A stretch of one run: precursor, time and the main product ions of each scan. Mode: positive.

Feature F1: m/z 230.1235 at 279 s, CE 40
mz 86.9929 abund 999
mz 147.0490 abund 787
mz 105.0034 abund 563
mz 68.9826 abund 520
mz 128.0192 abund 494
mz 190.9873 abund 253
mz 110.0098 abund 191
mz 170.0659 abund 187
mz 84.9601 abund 177
mz 165.0603 abund 170

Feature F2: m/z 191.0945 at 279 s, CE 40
mz 88.9903 abund 999
mz 107.0009 abund 932
mz 70.9800 abund 565
mz 128.0193 abund 425
mz 149.0479 abund 402
mz 149.0228 abund 333
mz 68.9824 abund 201
mz 110.0085 abund 153
mz 86.9929 abund 149
mz 180.9603 abund 143

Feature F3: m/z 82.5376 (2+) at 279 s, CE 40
mz 71.0295 abund 999
mz 62.0243 abund 526
mz 71.5302 abund 182
mz 72.0282 abund 132
mz 100.0245 abund 125
mz 55.0548 abund 118
mz 62.5250 abund 90
mz 63.0230 abund 68
mz 80.0348 abund 30
mz 101.0255 abund 21

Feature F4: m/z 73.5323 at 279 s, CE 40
mz 71.0296 abund 999
mz 62.0243 abund 404
mz 71.5303 abund 167
mz 72.0281 abund 105
mz 55.0548 abund 76
mz 62.5248 abund 56
mz 63.0233 abund 37
mz 61.0110 abund 31
mz 56.0501 abund 23

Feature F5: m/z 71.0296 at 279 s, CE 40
mz 71.0296 abund 999
mz 55.0548 abund 349
mz 62.0243 abund 349
mz 57.0577 abund 118
mz 62.5250 abund 63
mz 53.0029 abund 45
mz 65.5981 abund 30
mz 52.5038 abund 30

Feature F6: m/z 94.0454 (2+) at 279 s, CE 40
mz 71.0296 abund 999
mz 62.0243 abund 555
mz 71.5302 abund 180
mz 72.0282 abund 141
mz 82.0142 abund 96
mz 62.5250 abund 89
mz 100.0246 abund 84
mz 63.0230 abund 67
mz 80.0348 abund 32
mz 82.5374 abund 30

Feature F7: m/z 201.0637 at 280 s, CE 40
mz 156.0384 abund 999
mz 155.0460 abund 279
mz 117.9902 abund 272
mz 190.9889 abund 182
mz 76.9644 abund 146
mz 99.9799 abund 141
mz 119.0717 abund 116
mz 118.0644 abund 101
mz 136.0001 abund 84
mz 172.9773 abund 72

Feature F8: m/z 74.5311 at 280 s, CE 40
mz 71.5301 abund 999
mz 72.0282 abund 726
mz 62.5249 abund 316
mz 63.0232 abund 276
mz 56.0500 abund 191
mz 71.0296 abund 153
mz 57.0342 abund 110
mz 58.0293 abund 84
mz 55.4793 abund 45

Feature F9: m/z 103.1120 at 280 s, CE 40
mz 71.0296 abund 999
mz 100.0245 abund 361
mz 62.0243 abund 336
mz 82.0140 abund 233
mz 80.0353 abund 81
mz 60.0813 abund 53
mz 101.0253 abund 48
mz 58.0657 abund 41
mz 95.0500 abund 40
mz 61.0848 abund 37

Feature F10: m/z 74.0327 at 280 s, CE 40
mz 71.0296 abund 999
mz 62.0243 abund 415
mz 71.5303 abund 198
mz 72.0281 abund 142
mz 62.5252 abund 68
mz 63.0228 abund 57
mz 56.0501 abund 25

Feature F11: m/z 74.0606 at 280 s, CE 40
mz 71.0295 abund 999
mz 74.0604 abund 875
mz 62.0243 abund 450
mz 71.5303 abund 185
mz 72.0282 abund 163
mz 62.5248 abund 64
mz 63.0229 abund 61
mz 56.0500 abund 32
mz 57.0336 abund 24

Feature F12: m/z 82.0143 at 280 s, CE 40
mz 71.0295 abund 999
mz 62.0243 abund 592
mz 82.0141 abund 161
mz 55.0547 abund 87
mz 80.0346 abund 29
mz 53.0190 abund 22

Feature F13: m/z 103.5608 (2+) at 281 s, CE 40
mz 71.0295 abund 999
mz 62.0243 abund 384
mz 100.0245 abund 327
mz 82.0142 abund 271
mz 71.5303 abund 176
mz 72.0283 abund 166
mz 80.0349 abund 82
mz 62.5249 abund 73
mz 60.0810 abund 62
mz 82.5368 abund 51

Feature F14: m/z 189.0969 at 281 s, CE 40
mz 86.9930 abund 999
mz 105.0034 abund 797
mz 68.9826 abund 578
mz 147.0498 abund 352
mz 87.9940 abund 123
mz 106.0043 abund 104
mz 69.9834 abund 74
mz 165.0604 abund 64
mz 148.0520 abund 62
mz 123.0133 abund 49

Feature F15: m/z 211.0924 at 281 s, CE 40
mz 128.0190 abund 999
mz 86.9929 abund 883
mz 147.0495 abund 680
mz 68.9827 abund 610
mz 105.0033 abund 543
mz 110.0091 abund 448
mz 82.0137 abund 241
mz 100.0246 abund 179
mz 129.0201 abund 160
mz 87.9937 abund 149

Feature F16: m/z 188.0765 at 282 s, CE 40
mz 86.9930 abund 999
mz 105.0033 abund 731
mz 68.9826 abund 514
mz 147.0500 abund 406
mz 128.0190 abund 106
mz 146.0597 abund 94
mz 123.0138 abund 60
mz 165.0622 abund 57
mz 129.0397 abund 50
mz 110.0080 abund 48

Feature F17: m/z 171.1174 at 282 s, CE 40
mz 125.1121 abund 999
mz 87.9939 abund 973
mz 88.9903 abund 901
mz 106.0043 abund 734
mz 107.0008 abund 684
mz 69.9834 abund 649
mz 70.9801 abund 641
mz 129.0203 abund 566
mz 130.0167 abund 514
mz 86.9931 abund 453

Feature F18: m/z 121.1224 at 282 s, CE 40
mz 93.0702 abund 999
mz 104.0585 abund 981
mz 65.0391 abund 577
mz 79.0544 abund 512
mz 91.0547 abund 511
mz 107.0737 abund 376

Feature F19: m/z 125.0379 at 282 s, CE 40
mz 84.9600 abund 999
mz 102.0220 abund 455
mz 106.0735 abund 342
mz 107.0791 abund 332
mz 84.0114 abund 311
mz 108.0442 abund 102
mz 98.1014 abund 98
mz 86.0860 abund 55

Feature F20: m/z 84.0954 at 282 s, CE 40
mz 72.0282 abund 999
mz 63.0230 abund 452
mz 53.0029 abund 37
mz 56.0502 abund 32
mz 56.0583 abund 32
mz 81.0333 abund 23

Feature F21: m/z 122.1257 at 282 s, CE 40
mz 100.0245 abund 999
mz 82.0141 abund 674
mz 118.0346 abund 126
mz 80.0495 abund 107
mz 95.0491 abund 46
mz 81.0699 abund 41
mz 79.0546 abund 33
mz 67.0543 abund 28
mz 96.0438 abund 27
mz 100.0466 abund 26

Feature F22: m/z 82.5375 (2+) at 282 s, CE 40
mz 71.0295 abund 999
mz 62.0243 abund 524
mz 71.5302 abund 181
mz 72.0281 abund 137
mz 100.0245 abund 126
mz 55.0548 abund 116
mz 62.5249 abund 90
mz 63.0229 abund 67
mz 80.0348 abund 25
mz 82.5375 abund 21

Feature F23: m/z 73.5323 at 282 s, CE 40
mz 71.0295 abund 999
mz 62.0243 abund 454
mz 71.5301 abund 167
mz 72.0280 abund 124
mz 55.0549 abund 85
mz 62.5249 abund 67
mz 63.0230 abund 53
mz 61.0110 abund 39
mz 56.0500 abund 31

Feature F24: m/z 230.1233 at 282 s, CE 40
mz 86.9932 abund 999
mz 147.0497 abund 924
mz 105.0030 abund 498
mz 68.9823 abund 451
mz 128.0189 abund 385
mz 190.9879 abund 224
mz 110.0083 abund 180
mz 87.9941 abund 156
mz 129.0394 abund 148
mz 148.0513 abund 136

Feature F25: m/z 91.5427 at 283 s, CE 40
mz 73.0471 abund 999
mz 82.0139 abund 712
mz 65.0391 abund 412
mz 71.0297 abund 342
mz 62.0242 abund 141
mz 80.0363 abund 139
mz 74.0471 abund 103
mz 56.9652 abund 98
mz 72.9370 abund 96
mz 72.0274 abund 92

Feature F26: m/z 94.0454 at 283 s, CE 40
mz 71.0295 abund 999
mz 62.0243 abund 548
mz 72.0282 abund 154
mz 82.0141 abund 95
mz 63.0230 abund 67
mz 80.0348 abund 29

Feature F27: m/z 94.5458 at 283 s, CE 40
mz 71.0295 abund 999
mz 62.0243 abund 554
mz 72.0282 abund 176
mz 82.0141 abund 102
mz 63.0229 abund 93
mz 80.0348 abund 29

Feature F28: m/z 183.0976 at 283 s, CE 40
mz 105.0335 abund 999
mz 113.9637 abund 290
mz 100.0243 abund 156
mz 82.0141 abund 119
mz 117.0396 abund 84
mz 141.9583 abund 79
mz 58.9983 abund 73
mz 119.9877 abund 71
mz 56.9428 abund 70
mz 97.9693 abund 68

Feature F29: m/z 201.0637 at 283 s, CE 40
mz 156.0385 abund 999
mz 155.0460 abund 282
mz 117.9901 abund 277
mz 190.9882 abund 173
mz 76.9643 abund 151
mz 119.0724 abund 129
mz 99.9802 abund 108
mz 118.0652 abund 91
mz 136.0011 abund 84
mz 58.9538 abund 71

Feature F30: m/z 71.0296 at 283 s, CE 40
mz 71.0296 abund 999
mz 62.0244 abund 432
mz 55.0548 abund 377
mz 57.0580 abund 86
mz 62.5248 abund 47
mz 63.0232 abund 42

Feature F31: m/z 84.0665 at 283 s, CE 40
mz 72.0283 abund 999
mz 63.0230 abund 415
mz 81.0336 abund 47
mz 56.0501 abund 36
mz 56.0580 abund 31
mz 53.0028 abund 28
mz 71.0298 abund 21

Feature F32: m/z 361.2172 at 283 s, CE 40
mz 361.2188 abund 999
mz 213.8890 abund 13
mz 303.0318 abund 11

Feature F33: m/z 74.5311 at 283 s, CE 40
mz 71.5302 abund 999
mz 72.0283 abund 936
mz 62.5249 abund 355
mz 63.0232 abund 274
mz 56.0501 abund 146
mz 71.0295 abund 140
mz 57.0340 abund 88
mz 58.0293 abund 61

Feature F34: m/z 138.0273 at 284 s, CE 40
mz 115.0114 abund 999
mz 69.0337 abund 963
mz 97.0011 abund 330
mz 83.0493 abund 322

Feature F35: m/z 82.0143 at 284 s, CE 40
mz 71.0296 abund 999
mz 62.0244 abund 595
mz 82.0142 abund 171
mz 55.0548 abund 100
mz 80.0349 abund 34
mz 53.0191 abund 22

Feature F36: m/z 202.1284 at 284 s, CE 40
mz 156.0385 abund 999
mz 119.0726 abund 119
mz 119.9876 abund 118
mz 118.0652 abund 112
mz 117.0392 abund 67
mz 157.0398 abund 63
mz 78.9615 abund 59
mz 58.9982 abund 59
mz 99.0291 abund 46
mz 100.0244 abund 38

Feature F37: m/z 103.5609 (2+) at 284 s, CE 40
mz 71.0295 abund 999
mz 62.0244 abund 406
mz 100.0246 abund 348
mz 82.0143 abund 292
mz 71.5303 abund 175
mz 72.0283 abund 121
mz 62.5248 abund 74
mz 63.0231 abund 64
mz 118.0350 abund 56
mz 80.0355 abund 52

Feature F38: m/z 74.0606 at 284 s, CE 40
mz 71.0295 abund 999
mz 74.0605 abund 808
mz 62.0244 abund 426
mz 71.5302 abund 166
mz 72.0282 abund 160
mz 62.5249 abund 68
mz 63.0230 abund 62
mz 56.0500 abund 30

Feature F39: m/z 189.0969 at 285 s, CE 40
mz 86.9930 abund 999
mz 105.0034 abund 773
mz 68.9826 abund 510
mz 147.0500 abund 372
mz 87.9940 abund 111
mz 106.0042 abund 109
mz 69.9834 abund 64
mz 148.0517 abund 58
mz 165.0616 abund 56
mz 123.0135 abund 51

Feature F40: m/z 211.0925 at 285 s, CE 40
mz 128.0193 abund 999
mz 86.9931 abund 694
mz 147.0497 abund 574
mz 68.9825 abund 515
mz 105.0035 abund 415
mz 110.0091 abund 351
mz 82.0140 abund 261
mz 100.0244 abund 168
mz 170.0660 abund 162
mz 129.0198 abund 111

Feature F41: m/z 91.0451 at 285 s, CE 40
mz 73.0473 abund 999
mz 82.0142 abund 507
mz 56.9653 abund 466
mz 71.0297 abund 332
mz 65.0388 abund 206
mz 62.0244 abund 161
mz 72.9381 abund 81
mz 80.0365 abund 77
mz 70.9986 abund 68
mz 75.0277 abund 52

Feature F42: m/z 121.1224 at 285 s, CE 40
mz 104.0575 abund 999
mz 93.0704 abund 522
mz 103.0545 abund 423
mz 107.0737 abund 363
mz 79.0546 abund 325
mz 65.0388 abund 316
mz 77.9474 abund 283

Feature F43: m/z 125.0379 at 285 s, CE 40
mz 84.9599 abund 999
mz 102.0218 abund 438
mz 107.0792 abund 380
mz 106.0732 abund 366
mz 84.0118 abund 356
mz 108.0455 abund 115
mz 120.0332 abund 87
mz 102.9697 abund 85
mz 97.0963 abund 69
mz 105.0676 abund 60

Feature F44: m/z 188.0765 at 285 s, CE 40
mz 86.9930 abund 999
mz 105.0034 abund 804
mz 68.9827 abund 526
mz 147.0503 abund 429
mz 128.0194 abund 126
mz 146.0602 abund 94
mz 165.0609 abund 67
mz 123.0143 abund 60
mz 146.0316 abund 49
mz 118.0654 abund 45

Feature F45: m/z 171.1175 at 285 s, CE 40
mz 87.9939 abund 999
mz 125.1121 abund 970
mz 88.9904 abund 867
mz 106.0043 abund 779
mz 107.0008 abund 703
mz 70.9801 abund 608
mz 69.9834 abund 602
mz 129.0203 abund 574
mz 130.0168 abund 506
mz 86.9931 abund 404

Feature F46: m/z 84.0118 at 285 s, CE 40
mz 72.0283 abund 999
mz 63.0231 abund 508
mz 84.0118 abund 128
mz 53.0029 abund 35
mz 56.0583 abund 34
mz 81.0337 abund 28
mz 55.0548 abund 27
mz 56.0502 abund 25

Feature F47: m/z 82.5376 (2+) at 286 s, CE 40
mz 71.0296 abund 999
mz 62.0243 abund 568
mz 71.5302 abund 190
mz 72.0283 abund 142
mz 100.0245 abund 135
mz 55.0548 abund 121
mz 62.5250 abund 102
mz 63.0230 abund 67
mz 80.0347 abund 28

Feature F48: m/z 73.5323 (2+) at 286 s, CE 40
mz 71.0295 abund 999
mz 62.0243 abund 410
mz 82.0142 abund 178
mz 71.5303 abund 175
mz 100.0245 abund 163
mz 72.0282 abund 112
mz 91.0578 abund 81
mz 62.5249 abund 69
mz 55.0548 abund 66
mz 63.0230 abund 46

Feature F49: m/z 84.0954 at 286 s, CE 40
mz 72.0283 abund 999
mz 63.0230 abund 445
mz 81.0334 abund 43
mz 56.0580 abund 42
mz 56.0499 abund 40
mz 53.0028 abund 31
mz 55.0548 abund 23

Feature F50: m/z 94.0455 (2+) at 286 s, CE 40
mz 71.0295 abund 999
mz 62.0243 abund 559
mz 71.5302 abund 190
mz 72.0282 abund 145
mz 62.5249 abund 101
mz 82.0141 abund 89
mz 100.0245 abund 87
mz 63.0229 abund 73
mz 80.0348 abund 30
mz 82.5374 abund 27

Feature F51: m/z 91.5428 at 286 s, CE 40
mz 73.0472 abund 999
mz 82.0143 abund 637
mz 65.0392 abund 286
mz 71.0297 abund 279
mz 62.0242 abund 176
mz 66.0221 abund 125
mz 80.0359 abund 115
mz 72.0280 abund 112
mz 56.9654 abund 103
mz 79.1136 abund 87

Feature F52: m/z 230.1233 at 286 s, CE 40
mz 86.9932 abund 999
mz 147.0497 abund 797
mz 105.0034 abund 416
mz 128.0191 abund 339
mz 68.9827 abund 330
mz 190.9889 abund 239
mz 84.9599 abund 178
mz 170.0678 abund 171
mz 110.0089 abund 139
mz 148.0515 abund 121

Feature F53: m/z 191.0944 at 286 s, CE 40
mz 88.9905 abund 999
mz 107.0009 abund 905
mz 70.9801 abund 569
mz 128.0190 abund 527
mz 149.0488 abund 365
mz 68.9826 abund 235
mz 149.0231 abund 233
mz 110.0092 abund 171
mz 82.0142 abund 132
mz 86.9929 abund 120

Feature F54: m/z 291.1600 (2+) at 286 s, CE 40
mz 291.1599 abund 999
mz 86.0968 abund 833
mz 196.6112 abund 533
mz 187.6049 abund 249
mz 225.9447 abund 246
mz 268.1576 abund 216
mz 197.1113 abund 199
mz 69.0703 abund 151
mz 282.1537 abund 143
mz 159.0272 abund 124

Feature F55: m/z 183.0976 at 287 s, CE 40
mz 105.0337 abund 999
mz 113.9638 abund 292
mz 100.0245 abund 174
mz 82.0143 abund 134
mz 117.0397 abund 132
mz 141.9586 abund 85
mz 58.9985 abund 84
mz 119.9874 abund 83
mz 106.0370 abund 72
mz 56.9428 abund 69

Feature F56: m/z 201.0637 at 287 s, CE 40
mz 156.0384 abund 999
mz 117.9902 abund 346
mz 155.0461 abund 317
mz 76.9643 abund 171
mz 99.9800 abund 152
mz 190.9892 abund 124
mz 118.0656 abund 121
mz 136.0011 abund 119
mz 119.0723 abund 111
mz 58.9537 abund 79

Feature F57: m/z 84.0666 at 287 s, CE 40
mz 72.0283 abund 999
mz 63.0230 abund 477
mz 53.0032 abund 39
mz 81.0338 abund 39
mz 56.0501 abund 31
mz 56.0584 abund 28
mz 55.0546 abund 23

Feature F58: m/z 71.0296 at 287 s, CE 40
mz 71.0296 abund 999
mz 55.0548 abund 354
mz 62.0243 abund 333
mz 57.0577 abund 93
mz 62.5251 abund 56
mz 63.0229 abund 34
mz 58.9981 abund 32
mz 51.5082 abund 26

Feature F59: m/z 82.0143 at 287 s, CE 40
mz 71.0295 abund 999
mz 62.0243 abund 585
mz 82.0141 abund 158
mz 55.0548 abund 99
mz 80.0348 abund 33
mz 53.0191 abund 21

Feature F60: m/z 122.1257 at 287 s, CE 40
mz 100.0246 abund 999
mz 82.0142 abund 771
mz 118.0350 abund 167
mz 80.0501 abund 142
mz 81.0702 abund 36
mz 107.0727 abund 31
mz 96.0444 abund 30
mz 79.0547 abund 27
mz 95.0498 abund 25

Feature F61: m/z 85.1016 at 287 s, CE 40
mz 69.0701 abund 999
mz 56.9653 abund 713
mz 69.0336 abund 477
mz 68.0245 abund 303
mz 58.0655 abund 274
mz 68.0501 abund 254

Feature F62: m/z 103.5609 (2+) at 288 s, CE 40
mz 71.0296 abund 999
mz 62.0244 abund 311
mz 100.0244 abund 308
mz 82.0142 abund 288
mz 71.5303 abund 189
mz 72.0282 abund 142
mz 80.0355 abund 64
mz 62.5252 abund 58
mz 82.5377 abund 53
mz 101.0259 abund 52

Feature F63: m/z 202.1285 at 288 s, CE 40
mz 156.0387 abund 999
mz 118.0652 abund 110
mz 119.9879 abund 106
mz 119.0737 abund 103
mz 157.0416 abund 80
mz 117.0401 abund 72
mz 58.9984 abund 66
mz 101.9771 abund 61
mz 78.9619 abund 57
mz 119.0555 abund 54

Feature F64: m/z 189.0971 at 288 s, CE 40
mz 86.9931 abund 999
mz 105.0035 abund 746
mz 68.9826 abund 539
mz 147.0500 abund 338
mz 87.9941 abund 117
mz 106.0044 abund 86
mz 148.0511 abund 64
mz 69.9833 abund 63
mz 165.0614 abund 57
mz 123.0132 abund 40

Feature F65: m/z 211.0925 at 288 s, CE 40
mz 128.0190 abund 999
mz 86.9930 abund 793
mz 68.9826 abund 605
mz 147.0508 abund 585
mz 105.0032 abund 432
mz 110.0088 abund 400
mz 82.0140 abund 198
mz 170.0656 abund 129
mz 129.0209 abund 126
mz 100.0244 abund 113

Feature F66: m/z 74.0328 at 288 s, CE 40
mz 71.0296 abund 999
mz 62.0244 abund 401
mz 71.5302 abund 162
mz 72.0281 abund 142
mz 62.5249 abund 79
mz 63.0232 abund 44
mz 56.0499 abund 30
mz 57.0342 abund 23

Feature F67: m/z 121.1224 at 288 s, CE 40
mz 104.0583 abund 999
mz 93.0700 abund 694
mz 107.0733 abund 654
mz 65.0388 abund 474
mz 105.0699 abund 432
mz 94.0743 abund 334
mz 74.9235 abund 273

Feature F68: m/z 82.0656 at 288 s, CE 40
mz 71.0296 abund 999
mz 62.0243 abund 588
mz 55.0548 abund 98
mz 80.0348 abund 33
mz 53.0192 abund 22

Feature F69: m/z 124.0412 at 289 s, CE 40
mz 102.0223 abund 999
mz 101.0257 abund 847
mz 124.0394 abund 745
mz 106.0733 abund 691
mz 84.0117 abund 614
mz 107.0794 abund 593
mz 83.0153 abund 516
mz 105.0677 abund 193
mz 100.0248 abund 177
mz 120.0326 abund 152

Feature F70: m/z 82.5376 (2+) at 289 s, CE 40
mz 71.0296 abund 999
mz 62.0243 abund 563
mz 71.5302 abund 197
mz 72.0283 abund 143
mz 100.0246 abund 134
mz 55.0548 abund 130
mz 62.5250 abund 93
mz 63.0230 abund 70
mz 80.0349 abund 28
mz 82.5376 abund 25

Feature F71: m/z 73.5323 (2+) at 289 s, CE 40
mz 71.0296 abund 999
mz 62.0244 abund 373
mz 82.0142 abund 161
mz 71.5302 abund 157
mz 100.0246 abund 144
mz 72.0284 abund 124
mz 55.0547 abund 66
mz 91.0574 abund 66
mz 62.5250 abund 65
mz 63.0233 abund 39

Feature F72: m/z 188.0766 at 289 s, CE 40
mz 86.9931 abund 999
mz 105.0035 abund 762
mz 68.9827 abund 550
mz 147.0504 abund 421
mz 128.0193 abund 119
mz 146.0608 abund 102
mz 165.0615 abund 63
mz 110.0090 abund 52
mz 123.0138 abund 50
mz 146.0314 abund 50

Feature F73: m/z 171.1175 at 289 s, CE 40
mz 87.9940 abund 999
mz 88.9905 abund 921
mz 125.1122 abund 904
mz 106.0043 abund 773
mz 70.9802 abund 674
mz 69.9834 abund 662
mz 107.0010 abund 643
mz 129.0204 abund 574
mz 130.0169 abund 493
mz 86.9932 abund 439

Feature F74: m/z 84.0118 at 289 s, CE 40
mz 72.0283 abund 999
mz 63.0230 abund 413
mz 84.0116 abund 109
mz 81.0340 abund 42
mz 56.0502 abund 27
mz 56.0581 abund 25
mz 53.0031 abund 24

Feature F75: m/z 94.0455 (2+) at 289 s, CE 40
mz 71.0296 abund 999
mz 62.0244 abund 605
mz 71.5302 abund 186
mz 72.0283 abund 145
mz 62.5250 abund 100
mz 82.0142 abund 93
mz 100.0246 abund 84
mz 63.0231 abund 82
mz 80.0348 abund 30
mz 82.5375 abund 25

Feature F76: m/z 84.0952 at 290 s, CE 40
mz 72.0283 abund 999
mz 63.0230 abund 435
mz 81.0334 abund 48
mz 56.0583 abund 34
mz 56.0502 abund 34
mz 53.0029 abund 31

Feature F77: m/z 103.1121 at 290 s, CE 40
mz 71.0295 abund 999
mz 62.0243 abund 378
mz 100.0247 abund 324
mz 82.0141 abund 246
mz 60.0815 abund 61
mz 80.0358 abund 54
mz 95.0496 abund 41
mz 101.0254 abund 40
mz 61.0846 abund 38
mz 58.0658 abund 33

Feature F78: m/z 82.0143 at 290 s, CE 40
mz 71.0295 abund 999
mz 62.0243 abund 605
mz 82.0141 abund 149
mz 55.0547 abund 94
mz 80.0347 abund 32
mz 53.0190 abund 21

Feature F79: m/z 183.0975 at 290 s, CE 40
mz 105.0336 abund 999
mz 113.9637 abund 303
mz 100.0242 abund 168
mz 82.0140 abund 142
mz 117.0396 abund 104
mz 119.9874 abund 83
mz 58.9983 abund 80
mz 141.9583 abund 78
mz 56.9429 abund 70
mz 77.0393 abund 69

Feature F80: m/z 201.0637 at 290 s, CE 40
mz 156.0385 abund 999
mz 117.9904 abund 339
mz 155.0461 abund 275
mz 76.9644 abund 202
mz 190.9880 abund 188
mz 99.9801 abund 171
mz 119.0721 abund 131
mz 136.0001 abund 99
mz 118.0649 abund 94
mz 58.9536 abund 83

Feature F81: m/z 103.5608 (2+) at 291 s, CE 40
mz 71.0296 abund 999
mz 62.0243 abund 363
mz 100.0246 abund 303
mz 82.0142 abund 275
mz 71.5303 abund 182
mz 72.0283 abund 112
mz 80.0349 abund 85
mz 62.5246 abund 61
mz 82.5373 abund 51
mz 60.0811 abund 49

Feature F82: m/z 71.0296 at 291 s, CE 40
mz 71.0296 abund 999
mz 62.0243 abund 407
mz 55.0548 abund 393
mz 57.0581 abund 103
mz 62.5256 abund 75
mz 63.0232 abund 57
mz 53.0397 abund 41
mz 60.6666 abund 36
mz 65.0854 abund 29

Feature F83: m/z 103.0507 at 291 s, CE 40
mz 71.0295 abund 999
mz 62.0243 abund 400
mz 100.0245 abund 318
mz 82.0141 abund 316
mz 103.0546 abund 156
mz 80.0349 abund 89
mz 60.0813 abund 48
mz 58.0657 abund 43
mz 95.0489 abund 42
mz 83.0149 abund 40

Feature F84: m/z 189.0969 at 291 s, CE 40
mz 86.9930 abund 999
mz 105.0034 abund 774
mz 68.9826 abund 558
mz 147.0501 abund 368
mz 87.9939 abund 124
mz 106.0042 abund 99
mz 69.9833 abund 69
mz 123.0141 abund 61
mz 148.0511 abund 54
mz 165.0612 abund 51

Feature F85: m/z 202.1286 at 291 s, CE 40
mz 156.0385 abund 999
mz 119.0728 abund 131
mz 119.9877 abund 120
mz 118.0652 abund 110
mz 117.0400 abund 92
mz 157.0405 abund 79
mz 78.9614 abund 76
mz 119.0549 abund 63
mz 101.9773 abund 61
mz 58.9983 abund 57

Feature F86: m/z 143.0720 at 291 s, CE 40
mz 119.9876 abund 999
mz 60.9511 abund 585
mz 101.9776 abund 416
mz 137.9988 abund 316
mz 60.9961 abund 315
mz 101.0260 abund 179
mz 59.9993 abund 179
mz 119.0375 abund 179
mz 102.0220 abund 139
mz 83.0159 abund 121

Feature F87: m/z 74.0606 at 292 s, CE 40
mz 71.0295 abund 999
mz 74.0605 abund 883
mz 62.0243 abund 442
mz 71.5301 abund 176
mz 72.0281 abund 167
mz 62.5250 abund 92
mz 63.0230 abund 76
mz 56.0500 abund 43
mz 57.0340 abund 27
mz 50.5170 abund 27

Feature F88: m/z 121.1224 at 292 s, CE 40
mz 104.0578 abund 999
mz 93.0704 abund 790
mz 65.0394 abund 618
mz 91.0547 abund 553
mz 103.0548 abund 447
mz 107.0733 abund 401
mz 79.0546 abund 381
mz 54.0568 abund 378
mz 76.9768 abund 346
mz 117.8823 abund 330

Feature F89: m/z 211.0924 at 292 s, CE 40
mz 128.0193 abund 999
mz 86.9931 abund 613
mz 147.0504 abund 525
mz 68.9825 abund 466
mz 110.0088 abund 398
mz 105.0033 abund 397
mz 82.0146 abund 233
mz 129.0204 abund 173
mz 170.0673 abund 111
mz 165.0590 abund 97

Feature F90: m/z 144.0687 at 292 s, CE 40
mz 117.0402 abund 999
mz 68.9827 abund 859
mz 86.9930 abund 531
mz 84.9599 abund 501
mz 60.9960 abund 486
mz 135.0503 abund 368
mz 119.0382 abund 287
mz 105.0025 abund 268
mz 99.0296 abund 261
mz 115.0241 abund 180

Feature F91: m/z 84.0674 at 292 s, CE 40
mz 72.0283 abund 999
mz 63.0230 abund 466
mz 81.0333 abund 34
mz 53.0027 abund 34
mz 56.0579 abund 33
mz 55.0547 abund 25

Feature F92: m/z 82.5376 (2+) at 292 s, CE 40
mz 71.0295 abund 999
mz 62.0243 abund 564
mz 71.5302 abund 184
mz 72.0282 abund 148
mz 100.0245 abund 130
mz 55.0548 abund 122
mz 62.5250 abund 92
mz 63.0229 abund 74
mz 80.0349 abund 35
mz 82.5376 abund 21

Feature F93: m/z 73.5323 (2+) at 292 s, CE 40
mz 71.0295 abund 999
mz 62.0243 abund 404
mz 82.0142 abund 189
mz 100.0245 abund 171
mz 71.5300 abund 164
mz 72.0283 abund 96
mz 55.0547 abund 82
mz 91.0573 abund 69
mz 62.5248 abund 64
mz 63.0233 abund 39

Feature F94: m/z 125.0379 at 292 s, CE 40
mz 84.9601 abund 999
mz 102.0220 abund 493
mz 84.0116 abund 338
mz 106.0732 abund 293
mz 107.0792 abund 291
mz 105.0669 abund 124
mz 108.0439 abund 115
mz 120.0328 abund 95
mz 97.0947 abund 93
mz 102.9704 abund 89

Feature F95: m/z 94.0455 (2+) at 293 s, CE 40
mz 71.0296 abund 999
mz 62.0243 abund 569
mz 71.5302 abund 190
mz 72.0282 abund 153
mz 82.0142 abund 95
mz 62.5250 abund 94
mz 100.0246 abund 81
mz 63.0230 abund 74
mz 80.0348 abund 33
mz 82.5375 abund 28

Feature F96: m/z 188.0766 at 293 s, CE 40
mz 86.9931 abund 999
mz 105.0035 abund 726
mz 68.9827 abund 492
mz 147.0503 abund 397
mz 128.0195 abund 113
mz 146.0602 abund 95
mz 165.0623 abund 73
mz 110.0087 abund 49
mz 123.0139 abund 47
mz 146.0314 abund 46

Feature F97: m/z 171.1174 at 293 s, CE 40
mz 87.9940 abund 999
mz 88.9905 abund 900
mz 125.1122 abund 804
mz 106.0044 abund 730
mz 107.0009 abund 652
mz 69.9834 abund 619
mz 70.9801 abund 604
mz 129.0204 abund 522
mz 130.0167 abund 476
mz 86.9931 abund 422

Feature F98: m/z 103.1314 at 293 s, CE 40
mz 71.0296 abund 999
mz 62.0243 abund 381
mz 100.0245 abund 349
mz 82.0142 abund 311
mz 103.1315 abund 139
mz 80.0357 abund 60
mz 60.0814 abund 50
mz 61.0846 abund 44
mz 101.0255 abund 41
mz 95.0489 abund 41

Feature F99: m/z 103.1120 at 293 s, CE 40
mz 71.0295 abund 999
mz 100.0245 abund 348
mz 62.0243 abund 343
mz 82.0142 abund 309
mz 80.0343 abund 82
mz 101.0259 abund 45
mz 61.0849 abund 44
mz 60.0815 abund 44
mz 58.0656 abund 37
mz 77.0395 abund 36

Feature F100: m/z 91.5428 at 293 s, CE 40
mz 73.0474 abund 999
mz 82.0141 abund 775
mz 71.0296 abund 464
mz 65.0390 abund 342
mz 62.0243 abund 227
mz 66.0227 abund 114
mz 56.9651 abund 94
mz 80.0366 abund 91
mz 67.9908 abund 90
mz 70.9862 abund 79

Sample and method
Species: Homo sapiens
Instrument: Thermo Q Exactive HF-X Orbitrap
Method: positive ion mode
Material: gastric cancer cells
Strain: SNU-668 Erastin-resistant
Genotype: ESRP1 knockdown (shRNA)
Sample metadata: treatment: Knockout
Title: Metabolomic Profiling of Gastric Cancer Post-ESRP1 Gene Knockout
